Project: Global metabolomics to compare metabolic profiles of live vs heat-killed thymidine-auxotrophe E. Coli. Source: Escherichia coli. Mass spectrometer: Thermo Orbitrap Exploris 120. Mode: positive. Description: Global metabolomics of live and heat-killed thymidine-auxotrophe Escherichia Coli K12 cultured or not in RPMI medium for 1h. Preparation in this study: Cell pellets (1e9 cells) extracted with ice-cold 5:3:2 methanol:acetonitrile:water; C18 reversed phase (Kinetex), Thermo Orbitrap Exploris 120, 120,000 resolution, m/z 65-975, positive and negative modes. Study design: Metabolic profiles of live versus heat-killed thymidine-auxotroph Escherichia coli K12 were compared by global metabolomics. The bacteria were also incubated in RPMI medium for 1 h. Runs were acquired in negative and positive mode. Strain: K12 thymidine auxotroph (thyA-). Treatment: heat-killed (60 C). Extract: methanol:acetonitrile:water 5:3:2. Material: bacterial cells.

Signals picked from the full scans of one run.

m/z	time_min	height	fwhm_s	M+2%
564.296	2.27	5.4e4	3	-
487.754	2.27	5.0e4	1	-
784.608	2.27	4.2e4	3	-
620.380	2.27	2.5e5	6	-
209.154	2.27	1.6e5	1	-
400.212	2.27	9.4e4	2	-
618.364	2.27	6.9e4	6	-
579.248	2.27	6.2e4	5	-
704.585	2.27	3.9e4	3	-
112.520	2.28	1.6e5	3	-
617.933	2.28	7.6e4	3	-
384.329	2.28	6.8e4	19	-
370.201	2.28	6.0e4	2	-
200.201	2.28	5.7e4	4	-
648.411	2.28	4.5e4	5	-
243.136	2.28	2.7e5	1	-
625.335	2.28	2.7e5	6	-
615.455	2.28	1.4e5	3	-
179.129	2.28	1.4e5	5	-
341.175	2.28	1.2e5	2	-
299.219	2.28	1.1e5	1	-
358.201	2.28	9.9e4	1	-
277.237	2.28	9.5e4	2	-
343.245	2.28	6.7e4	2	-
193.145	2.28	6.6e4	14	-
97.514	2.28	5.3e4	4	-
235.166	2.28	4.9e4	2	-
216.923	2.28	4.4e4	1	-
267.172	2.29	3.8e5	2	-
386.232	2.29	8.4e4	2	-
449.286	2.29	8.1e4	7	-
338.290	2.29	7.4e4	2	-
294.264	2.29	6.1e4	1	-
88.509	2.29	5.6e4	2	-
353.175	2.29	5.6e4	2	-
273.102	2.29	4.9e4	2	-
566.346	2.29	4.6e4	2	-
566.275	2.29	9.5e4	2	-
289.154	2.29	9.2e4	1	-
578.312	2.29	8.5e4	2	-
120.077	2.29	7.4e4	2	-
617.286	2.29	6.9e4	2	-
115.964	2.29	6.3e4	12	-
543.178	2.29	7.1e5	2	-
945.595	2.29	4.7e5	2	16
635.297	2.29	3.9e5	1	-
548.264	2.29	3.5e5	2	-
267.617	2.29	3.1e5	4	-
589.291	2.29	1.8e5	2	-
630.318	2.29	1.7e5	2	-
563.275	2.29	1.7e5	1	-
591.307	2.29	1.6e5	3	-
471.340	2.29	1.3e5	2	-
268.618	2.29	1.3e5	2	-
536.264	2.29	1.3e5	3	-
632.334	2.29	1.2e5	2	-
605.286	2.29	1.1e5	2	-
967.577	2.29	1.1e5	2	-
607.302	2.29	1.1e5	2	-
219.195	2.29	1.0e5	1	-
536.228	2.29	9.6e4	3	-
473.818	2.29	8.5e4	2	-
645.330	2.29	6.2e4	2	-
711.609	2.29	6.0e4	9	-
163.991	2.29	3.8e4	2	-
339.289	2.30	8.5e5	3	-
959.611	2.30	4.3e5	2	15
235.169	2.30	2.3e5	2	-
449.327	2.30	1.9e5	2	-
288.131	2.30	1.1e5	6	-
120.078	2.30	1.1e5	2	-
289.131	2.30	9.3e4	4	-
269.615	2.30	7.2e4	5	-
241.177	2.30	6.4e4	1	-
518.265	2.30	5.1e4	7	-
108.056	2.30	4.2e4	3	-
135.067	2.30	4.1e4	4	-
101.071	2.30	9.4e5	2	-
110.071	2.30	8.7e5	2	-
97.076	2.30	7.2e5	1	-
140.082	2.30	5.0e5	2	-
122.071	2.30	3.8e5	2	-
101.035	2.30	3.8e5	2	-
138.103	2.30	2.8e5	2	-
115.050	2.30	2.2e5	2	-
95.061	2.30	1.8e5	2	-
702.214	2.30	1.6e5	4	53
76.039	2.30	1.6e5	2	-
98.071	2.30	1.5e5	2	-
593.944	2.30	1.4e5	3	-
125.071	2.30	1.3e5	2	-
109.076	2.30	1.3e5	4	-
451.805	2.30	8.6e4	1	-
494.260	2.30	8.3e4	4	-
595.920	2.30	7.9e4	3	-
649.414	2.30	7.2e4	2	-
82.048	2.30	6.8e4	5	-
707.170	2.30	6.5e4	4	-
90.009	2.30	5.3e4	5	-
162.128	2.30	5.2e4	21	-
87.092	2.31	8.5e5	1	-
112.087	2.31	6.3e5	2	-
111.092	2.31	5.9e5	2	-
151.098	2.31	3.5e5	2	-
99.092	2.31	2.6e5	2	-
140.118	2.31	2.3e5	1	-
74.060	2.31	2.2e5	3	-
142.098	2.31	1.9e5	2	-
100.112	2.31	1.8e5	27	-
72.081	2.31	1.1e5	2	-
107.061	2.31	1.1e5	2	-
113.574	2.31	1.1e5	2	-
169.108	2.31	8.1e4	1	-
275.625	2.31	7.5e4	4	-
100.063	2.31	7.5e4	4	-
130.134	2.31	6.5e4	4	-
144.113	2.31	6.2e4	4	-
117.066	2.31	6.2e4	10	-
79.029	2.31	6.1e4	8	-
462.298	2.31	4.7e4	1	-
933.595	2.31	8.2e5	3	15
436.282	2.31	3.9e5	4	-
161.082	2.31	2.8e5	2	-
179.093	2.31	2.6e5	2	-
175.098	2.31	2.1e5	2	-
296.636	2.31	1.7e5	4	-
190.109	2.31	1.4e5	5	-
202.109	2.31	1.4e5	7	-
429.792	2.31	1.4e5	2	-
206.140	2.31	9.5e4	7	-
297.634	2.31	8.9e4	3	-
296.138	2.31	8.7e4	3	-
930.564	2.31	8.3e4	3	-
457.259	2.31	8.2e4	2	-
200.093	2.31	8.0e4	2	-
204.138	2.31	7.2e4	2	-
426.218	2.31	6.6e4	1	-
274.125	2.31	3.8e4	2	-
282.279	2.31	3.6e4	3	-
907.579	2.32	6.8e5	3	15
792.569	2.32	2.6e5	2	-
427.314	2.32	2.1e5	2	-
192.124	2.32	1.9e5	7	-
955.576	2.32	1.9e5	4	-
593.442	2.32	1.8e5	3	-
178.109	2.32	1.2e5	6	-
407.778	2.32	1.1e5	1	-
233.151	2.32	7.6e4	6	-
219.135	2.32	6.5e4	3	-
688.485	2.32	5.9e4	1	-
495.261	2.32	5.8e4	4	-
736.665	2.32	5.5e4	8	-
231.135	2.32	4.9e4	5	-
447.347	2.32	4.7e4	10	-
404.236	2.32	4.2e4	2	-
598.182	2.32	3.4e4	2	-
748.542	2.32	4.0e5	2	13
479.241	2.32	3.0e5	2	23
474.285	2.32	1.5e5	2	-
130.533	2.32	1.4e5	22	-
162.104	2.32	1.3e5	2	-
753.498	2.32	1.0e5	1	-
202.159	2.32	7.6e4	18	-
482.253	2.32	6.1e4	3	-
277.121	2.32	5.4e4	4	-
644.458	2.32	4.8e4	2	-
936.604	2.32	4.3e4	2	-
766.536	2.32	3.8e4	2	-
275.123	2.33	3.0e5	4	-
110.522	2.33	1.9e5	4	-
365.136	2.33	1.8e5	2	-
114.128	2.33	1.6e5	29	-
276.123	2.33	1.4e5	4	-
174.128	2.33	1.2e5	40	-
609.340	2.33	9.7e4	1	-
335.219	2.33	9.0e4	4	-
167.986	2.33	5.5e4	6	-
285.128	2.33	4.9e4	2	-
704.516	2.33	8.5e5	2	13
508.269	2.33	3.7e5	2	-
513.225	2.33	2.0e5	2	-
571.429	2.33	2.0e5	3	-
536.301	2.33	1.8e5	1	-
709.471	2.33	1.8e5	1	-
295.636	2.33	1.7e5	4	-
929.561	2.33	1.6e5	3	-
289.237	2.33	1.4e5	2	-
311.219	2.33	1.1e5	2	-
145.122	2.33	8.5e4	2	-
491.243	2.33	7.0e4	1	-
576.200	2.33	6.7e4	6	-
605.388	2.33	6.6e4	2	-
508.212	2.33	5.8e4	5	-
492.248	2.33	5.7e4	4	-
136.022	2.33	4.4e4	1	-
421.233	2.34	8.0e5	2	-
665.445	2.34	2.2e5	1	-
444.308	2.34	2.0e5	2	-
112.520	2.34	1.4e5	2	-
508.303	2.34	1.0e5	4	-
